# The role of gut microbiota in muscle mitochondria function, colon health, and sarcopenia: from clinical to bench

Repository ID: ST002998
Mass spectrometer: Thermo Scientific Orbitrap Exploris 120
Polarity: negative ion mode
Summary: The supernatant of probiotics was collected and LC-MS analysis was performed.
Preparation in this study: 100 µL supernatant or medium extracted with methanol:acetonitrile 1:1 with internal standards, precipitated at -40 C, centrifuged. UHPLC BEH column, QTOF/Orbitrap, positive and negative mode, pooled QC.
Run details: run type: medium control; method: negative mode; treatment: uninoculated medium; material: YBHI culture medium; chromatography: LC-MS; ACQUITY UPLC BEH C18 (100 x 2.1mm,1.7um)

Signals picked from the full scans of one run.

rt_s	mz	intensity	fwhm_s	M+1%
103	150.0	5.8e5	4	-
103	126.0	5.1e5	3	-
103	239.1	5.1e5	4	-
103	169.0	5.1e5	3	-
103	415.2	4.3e5	3	-
103	254.1	3.9e5	3	-
103	347.1	3.5e5	3	-
103	210.1	3.3e5	5	-
103	337.1	2.9e5	3	-
103	209.0	2.7e5	7	-
103	110.0	2.5e5	6	-
103	489.3	2.2e5	3	-
103	79.0	2.0e5	6	-
103	404.2	1.6e5	7	-
104	300.0	2.1e6	3	-
104	362.2	2.0e6	3	-
104	231.1	1.8e6	3	-
104	230.1	1.7e6	3	-
104	196.1	1.7e6	3	-
104	75.0	1.6e6	10	-
104	458.1	1.4e6	3	-
104	455.3	1.4e6	3	-
104	321.1	1.3e6	5	-
104	232.1	1.2e6	6	-
104	294.1	1.2e6	3	-
104	276.1	1.1e6	3	-
104	191.0	8.8e5	5	-
104	386.2	8.4e5	4	19
104	137.0	7.4e5	4	-
104	154.0	7.0e5	3	-
104	511.3	6.7e5	3	-
104	440.2	6.3e5	3	-
104	402.2	6.0e5	4	-
104	368.2	5.0e5	3	-
104	153.0	5.0e5	3	-
104	105.0	4.5e5	10	-
104	145.1	4.0e5	7	-
104	373.2	2.9e5	7	-
105	138.0	2.4e6	3	-
105	305.1	2.3e6	5	-
